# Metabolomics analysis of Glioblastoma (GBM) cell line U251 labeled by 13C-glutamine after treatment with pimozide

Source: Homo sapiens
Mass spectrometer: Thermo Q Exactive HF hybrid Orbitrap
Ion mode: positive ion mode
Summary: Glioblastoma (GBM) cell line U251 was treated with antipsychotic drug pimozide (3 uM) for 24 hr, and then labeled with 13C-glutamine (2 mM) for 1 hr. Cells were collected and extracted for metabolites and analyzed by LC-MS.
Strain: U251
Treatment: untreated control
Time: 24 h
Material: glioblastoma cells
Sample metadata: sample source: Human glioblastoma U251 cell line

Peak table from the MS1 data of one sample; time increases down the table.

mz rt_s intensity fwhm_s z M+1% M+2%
304.157 257 1.7e5 3 - - -
286.310 257 1.7e5 1 - - -
258.279 257 7.3e5 1 1 19 -
173.985 257 2.2e5 10 - - -
128.107 257 5.7e5 1 - - -
462.235 257 1.8e5 1 - - -
330.336 257 1.7e5 1 - - -
302.305 258 3.7e5 1 1 22 -
151.096 258 2.3e5 33 - - -
128.070 258 1.9e5 6 - - -
236.167 258 1.1e6 1 1 5 -
272.258 258 3.7e5 1 1 13 -
192.113 258 2.5e5 1 - - -
133.099 258 1.7e5 2 - - -
146.154 258 1.1e6 2 - - -
74.096 258 3.3e5 9 - - -
100.075 258 2.3e5 12 - - -
198.127 258 2.2e5 2 1 19 -
332.188 259 4.0e5 4 - - -
307.122 259 2.4e5 1 - - -
194.128 259 3.6e5 2 - - -
246.242 259 3.4e5 2 - - -
114.066 259 1.6e5 13 - - -
221.148 259 1.1e6 2 - - -
528.301 259 1.5e5 10 - - -
232.136 260 4.5e5 3 - - -
260.167 260 2.8e5 4 1 11 -
144.982 261 2.4e5 29 - - -
84.044 261 1.6e5 33 - - -
218.211 261 1.5e5 2 - - -
170.117 261 3.3e5 26 - - -
261.073 262 1.9e5 4 - - -
188.128 262 2.7e5 28 - - -
149.023 263 1.9e5 12 - - -
210.110 263 1.9e5 13 - - -
202.180 264 4.1e5 17 - - -
103.125 264 1.9e5 3 - - -
222.112 265 2.3e5 29 - - -
385.183 265 1.7e5 25 - - -
218.121 265 2.7e5 5 - - -
453.170 265 1.6e5 11 - - -
290.142 266 2.1e5 5 - - -
239.175 267 1.7e5 3 - - -
231.083 267 1.6e5 3 - - -
267.120 267 1.6e5 6 - - -
360.032 267 2.2e5 10 - - -
282.119 267 3.1e5 13 - - -
144.065 267 5.2e5 3 - - -
174.058 267 1.7e5 3 - - -
84.081 268 4.2e5 26 - - -
214.050 268 2.9e5 3 - - -
150.058 268 1.7e5 3 - - -
60.081 268 2.9e5 7 - - -
94.065 268 2.0e5 11 - - -
329.156 268 3.5e5 25 - - -
344.058 269 1.1e6 11 - - -
74.096 269 3.9e5 53 - - -
283.115 269 1.8e5 16 - - -
105.104 269 8.2e5 9 - - -
143.118 269 9.4e5 4 1 5 -
60.081 269 3.1e5 7 - - -
148.023 270 1.1e6 7 - - -
304.065 270 2.6e5 11 - - -
345.129 270 1.7e5 26 - - -
447.161 270 1.5e5 1 - - -
366.039 270 2.6e5 11 - - -
97.039 271 1.8e5 28 - - -
373.124 271 1.9e5 26 - - -
345.061 271 1.6e5 5 - - -
419.191 271 2.5e5 24 - - -
247.166 271 1.6e5 14 - - -
102.091 271 2.2e5 31 - - -
88.112 272 1.1e6 20 - - -
269.136 273 1.6e5 14 - - -
810.596 273 2.0e5 4 1 50 -
86.096 274 1.1e6 24 - - -
808.580 274 2.8e5 7 - - -
746.602 274 1.6e5 3 - - -
74.060 274 3.4e5 92 - - -
410.237 275 2.7e5 19 - - -
785.584 275 2.5e5 3 - - -
366.211 275 2.3e5 18 - - -
435.161 275 2.2e5 13 - - -
783.567 275 2.1e5 4 - - -
357.151 275 2.1e5 26 - - -
396.222 275 1.9e5 15 - - -
408.222 275 1.6e5 14 - - -
431.190 275 1.6e5 12 - - -
354.211 276 2.5e5 18 - - -
304.175 276 1.8e5 23 - - -
780.548 276 1.8e5 3 1 47 -
784.580 276 5.3e5 3 - - -
352.196 276 4.8e5 17 - - -
756.548 276 4.5e5 3 1 45 -
336.201 276 4.4e5 49 - - -
782.563 276 4.2e5 3 - - -
290.159 276 2.9e5 25 - - -
718.575 276 2.5e5 3 1 36 -
220.081 276 2.2e5 6 - - -
754.531 276 2.1e5 3 1 39 -
772.579 276 1.8e5 3 1 48 -
728.518 276 1.8e5 4 1 47 -
314.268 276 1.5e5 14 - - -
731.538 276 3.4e5 3 - - -
324.201 276 2.5e5 16 - - -
730.535 277 7.7e5 4 - - -
398.238 277 2.5e5 16 - - -
156.065 277 1.7e5 4 - - -
746.560 277 2.3e5 2 - - -
734.563 278 8.3e5 3 - - -
203.048 278 2.6e5 4 - - -
706.534 278 7.8e5 3 1 44 13
488.269 278 4.7e5 8 1 28 -
704.518 278 3.9e5 3 1 48 -
735.568 278 3.3e5 3 1 29 -
493.229 278 2.8e5 6 - - -
361.125 278 2.3e5 30 - - -
509.198 278 2.1e5 5 1 24 -
101.071 279 2.6e5 21 - - -
124.087 279 6.5e5 23 1 8 -
345.151 279 3.7e5 28 1 20 -
128.070 279 4.2e5 7 - - -
100.076 279 3.4e5 8 - - -
168.063 279 6.3e5 6 1 7 -
146.081 279 4.6e5 6 - - -
111.044 279 2.5e5 7 - - -
341.156 279 1.8e5 26 - - -
505.228 280 2.0e5 6 - - -
287.089 280 1.8e5 26 - - -
246.152 280 2.8e5 4 1 16 -
271.115 280 3.1e5 24 - - -
120.102 281 1.6e5 14 - - -
285.130 281 2.1e5 25 - - -
551.268 282 1.6e5 10 - - -
625.301 282 2.4e5 2 1 27 -
576.323 283 2.3e5 3 - - -
546.313 283 1.8e5 4 - - -
125.071 283 8.0e5 8 - - -
579.261 283 2.9e5 1 1 28 -
583.235 283 2.2e5 1 1 29 -
567.262 283 5.1e5 1 1 25 -
264.144 283 1.6e5 3 - - -
574.305 283 1.0e6 1 - - -
620.347 283 3.6e5 2 1 24 -
699.336 283 3.3e5 1 1 36 -
632.347 283 3.3e5 2 1 29 -
500.270 283 2.8e5 8 1 35 -
428.248 283 2.1e5 16 - - -
588.322 283 1.9e5 2 - - -
227.127 283 1.9e5 60 - - -
650.436 283 1.8e5 1 1 40 -
558.311 283 1.8e5 4 1 36 -
502.286 283 1.8e5 4 - - -
692.364 283 1.8e5 1 1 37 -
492.322 283 1.7e5 1 - - -
472.274 283 1.7e5 15 - - -
694.382 283 6.8e5 1 1 28 12
169.086 283 4.9e5 119 1 13 -
111.080 283 4.8e5 15 - - -
650.356 283 4.3e5 1 1 27 -
414.233 283 4.2e5 13 1 28 -
706.383 283 4.1e5 1 1 32 -
183.101 283 4.0e5 44 - - -
641.296 283 3.7e5 1 1 28 -
426.233 283 3.5e5 14 - - -
95.085 283 3.2e5 15 - - -
153.091 283 2.4e5 19 - - -
444.243 283 2.1e5 2 - - -
484.274 283 2.0e5 15 1 31 -
121.101 283 2.0e5 13 - - -
708.400 283 1.9e5 1 - - -
653.293 283 1.9e5 1 - - -
586.303 283 1.7e5 1 - - -
340.195 284 4.0e5 17 1 29 -
132.065 284 2.8e5 3 - - -
594.333 284 2.4e5 1 - - -
204.105 284 9.6e5 10 1 11 8
648.341 284 7.9e5 1 1 32 -
575.280 284 4.1e5 1 - - -
164.037 284 2.5e5 1 - - -
125.060 284 2.3e5 6 - - -
157.086 284 2.1e5 11 - - -
250.128 284 1.8e5 1 - - -
220.063 284 1.6e5 1 - - -
123.080 284 1.1e6 53 - - -
97.065 284 9.5e5 6 - - -
99.044 284 5.8e5 4 - - -
115.075 284 4.9e5 6 - - -
768.418 284 4.7e5 1 1 32 -
278.159 284 4.0e5 18 - - -
101.059 284 3.8e5 7 - - -
113.059 284 3.4e5 5 - - -
592.314 284 3.3e5 2 1 40 -
141.091 284 3.2e5 15 - - -
139.075 284 3.1e5 13 - - -
780.418 284 3.0e5 1 1 34 -
131.070 284 2.8e5 4 - - -
724.393 284 2.6e5 1 1 26 26
518.280 284 2.6e5 1 1 30 -
155.106 284 2.4e5 16 - - -
171.101 284 2.2e5 16 - - -
137.096 284 2.2e5 7 - - -
711.390 284 2.2e5 1 1 30 -
206.048 284 2.2e5 1 - - -
165.091 284 2.0e5 7 - - -
662.358 284 1.9e5 1 - - -
364.196 284 1.8e5 14 - - -
400.217 284 1.7e5 1 - - -
179.106 284 1.7e5 9 - - -
773.371 284 1.7e5 1 1 38 -
90.055 284 1.6e5 3 - - -
260.149 284 1.5e5 16 - - -
710.376 284 8.1e5 1 - - -
722.376 284 4.3e5 1 1 33 -
109.065 284 2.3e5 18 - - -
109.101 284 2.3e5 18 - - -
715.329 284 2.3e5 1 - - -
842.454 284 1.8e5 1 - - -
668.368 284 1.5e5 1 - - -
208.046 284 5.7e5 2 - - -
784.412 284 2.8e5 1 1 24 -
474.253 284 1.7e5 1 1 41 -
796.412 284 1.6e5 1 - - -
205.064 285 6.8e5 3 1 9 -
701.555 285 6.0e5 1 1 45 -
305.097 285 1.5e5 12 - - -
675.539 285 4.8e5 2 1 42 11
61.040 286 8.4e5 3 - - -
136.062 286 8.2e5 2 1 7 -
331.204 286 7.0e5 2 1 27 -
107.049 286 2.6e5 1 - - -
167.081 286 2.4e5 1 - - -
176.074 286 2.4e5 3 - - -
590.206 286 8.1e5 1 1 30 8
573.178 286 2.2e5 1 1 35 -
262.237 286 1.6e5 3 - - -
144.982 286 2.3e5 3 - - -
98.984 288 1.9e5 1 - - -
344.058 288 1.8e5 16 - - -
216.133 288 2.5e5 4 - - -
185.100 288 2.4e5 1 - - -
181.122 288 2.0e5 76 - - -
219.195 288 1.7e5 2 - - -
195.122 288 2.7e5 56 - - -
149.023 288 3.3e5 4 - - -
98.024 288 2.5e5 2 - - -
90.055 288 6.8e5 2 - - -
483.191 288 7.7e5 2 1 32 -
278.172 288 5.7e5 2 - - -
388.253 288 2.5e5 24 - - -
246.169 288 2.3e5 5 - - -
124.075 289 3.0e5 3 - - -
296.258 289 2.8e5 60 - - -
217.118 289 2.4e5 2 - - -
300.201 289 1.9e5 60 - - -
327.147 289 4.3e5 5 - - -
174.112 289 3.8e5 2 - - -
419.315 289 2.9e5 29 - - -
157.086 289 1.9e5 58 - - -
139.050 289 3.1e5 6 - - -
419.189 289 2.8e5 4 - - -
477.229 289 2.4e5 3 - - -
432.281 289 1.5e5 79 - - -
250.093 289 8.1e5 2 1 9 -
69.045 289 4.3e5 102 - - -
344.226 289 2.0e5 60 - - -
264.081 289 1.8e5 1 - - -
121.039 290 2.7e5 5 - - -
304.167 290 2.2e5 1 - - -
524.370 290 9.6e5 2 1 31 6
522.355 291 9.9e5 2 1 32 -
510.391 291 2.1e5 2 1 34 -
558.316 291 1.8e5 2 1 33 -
300.289 292 7.2e5 2 1 22 -
176.074 292 5.9e5 5 1 8 -
530.287 292 2.0e5 2 - - -
282.119 292 1.9e5 3 - - -
482.359 293 2.9e5 2 1 26 -
494.326 293 2.4e5 2 1 26 -
254.102 294 3.8e5 2 1 12 -
384.168 294 1.5e5 4 - - -
144.065 294 1.8e5 3 - - -
235.097 295 1.8e5 2 - - -
158.081 295 4.2e5 5 1 7 -
176.091 295 5.4e5 8 - - -
147.076 295 1.7e5 2 - - -
129.066 295 1.6e5 2 - - -
232.154 296 7.6e5 8 1 11 21
263.084 297 9.8e5 4 1 15 -
191.048 297 1.9e5 2 - - -
200.091 298 6.3e5 2 1 11 -
218.102 299 1.8e5 3 - - -
240.084 299 4.5e5 2 1 9 -
206.102 299 1.6e5 3 - - -
247.053 299 1.8e5 3 - - -
152.107 300 2.5e5 6 - - -
130.050 303 3.3e5 4 - - -
223.010 303 9.2e5 3 - - -
482.324 303 3.5e5 2 1 29 -
502.292 303 2.4e5 2 1 28 -
135.066 303 9.8e5 4 - - -
480.309 303 2.1e5 2 1 32 -
377.144 304 1.7e5 2 1 23 -
240.102 306 1.6e5 4 - - -
185.164 307 3.7e5 22 - - -
103.131 307 3.6e5 26 - - -
162.076 308 3.7e5 4 - - -
306.190 308 2.0e5 76 1 20 -
118.122 308 2.2e5 14 - - -
355.063 308 1.0e6 3 1 23 -
188.128 308 2.1e5 87 - - -
132.077 309 3.2e5 58 - - -
354.134 309 8.3e5 4 1 11 -
152.093 309 2.8e5 23 - - -
280.175 309 2.1e5 25 - - -
304.175 309 1.7e5 57 - - -
366.211 309 2.1e5 26 - - -
348.200 309 1.6e5 28 - - -
320.206 309 1.5e5 45 - - -
146.081 309 1.5e5 7 - - -
350.216 309 1.5e5 27 - - -
275.142 309 5.1e5 4 1 23 -
292.175 309 2.9e5 27 - - -
334.185 309 2.2e5 24 - - -
338.217 309 2.0e5 27 - - -
260.149 309 1.7e5 59 - - -
394.242 309 1.5e5 26 1 29 -
107.967 309 2.4e5 4 - - -
133.061 310 3.3e5 2 - - -
155.042 310 2.5e5 2 - - -
96.044 311 5.5e5 3 - - -
138.091 311 6.3e5 111 - - -
126.066 311 3.4e5 2 - - -
267.097 312 2.0e5 4 - - -
89.115 312 1.6e5 15 - - -
269.136 312 2.3e5 23 - - -
137.065 316 2.2e5 4 - - -
66.927 316 1.9e5 3 - - -
122.096 316 1.0e6 59 - - -
67.123 316 2.0e5 3 - - -
174.058 317 3.3e5 4 - - -
197.001 317 4.7e5 52 - - -
192.069 317 3.9e5 4 - - -
206.129 317 4.0e5 15 - - -
173.985 317 3.7e5 57 - - -
205.126 318 1.1e6 15 - - -
209.049 318 1.5e5 2 - - -
350.120 319 1.6e5 9 - - -
302.195 319 1.7e5 4 - - -
159.062 321 2.0e5 3 - - -
189.073 322 5.2e5 3 - - -
186.076 324 3.1e5 3 - - -
168.065 324 1.7e5 4 - - -
192.159 324 1.7e5 7 - - -
124.087 325 8.5e5 22 - - -
206.084 325 5.0e5 5 - - -
263.096 325 1.0e6 5 - - -
146.117 325 2.0e5 29 - - -
95.049 326 2.3e5 3 - - -
261.069 326 1.2e6 3 1 14 4
298.114 326 2.7e5 3 - - -
262.164 326 4.5e5 11 - - -
152.093 326 1.9e5 29 - - -
267.107 326 2.3e5 2 - - -
220.081 326 1.6e5 13 - - -
199.180 326 1.5e5 6 - - -
215.139 327 1.7e5 12 - - -
166.072 327 7.2e5 3 - - -
267.145 328 1.1e6 4 1 14 -
211.094 329 1.8e5 28 - - -
247.166 330 2.2e5 18 - - -
137.059 333 4.0e5 3 - - -
160.133 333 4.6e5 23 - - -
131.016 334 1.7e5 6 - - -
664.115 334 6.0e5 25 1 28 -
150.038 335 2.3e5 6 - - -
100.112 335 6.9e5 3 1 7 -
246.123 335 6.8e5 3 - - -
144.081 337 3.7e5 3 1 13 -
332.561 338 7.5e5 22 2 27 -
197.078 338 2.0e5 29 - - -
120.102 339 2.1e5 40 - - -
191.085 340 1.1e6 4 - - -
316.113 341 4.1e5 3 1 16 -
197.053 341 1.8e5 7 - - -
399.198 341 1.6e5 30 - - -
327.140 342 2.4e5 30 1 19 -
148.060 343 3.1e5 7 - - -
357.151 343 2.7e5 30 - - -
291.069 343 1.2e6 3 1 11 -
271.115 343 7.6e5 29 - - -
329.156 343 6.5e5 37 1 16 -
307.043 343 5.7e5 3 1 11 8
345.151 343 5.6e5 30 - - -
269.088 343 5.0e5 3 1 15 -
285.130 343 4.4e5 29 - - -
283.115 343 3.8e5 29 - - -
403.194 343 3.1e5 31 1 21 -
341.156 343 2.9e5 37 - - -
359.167 343 2.5e5 30 1 17 -
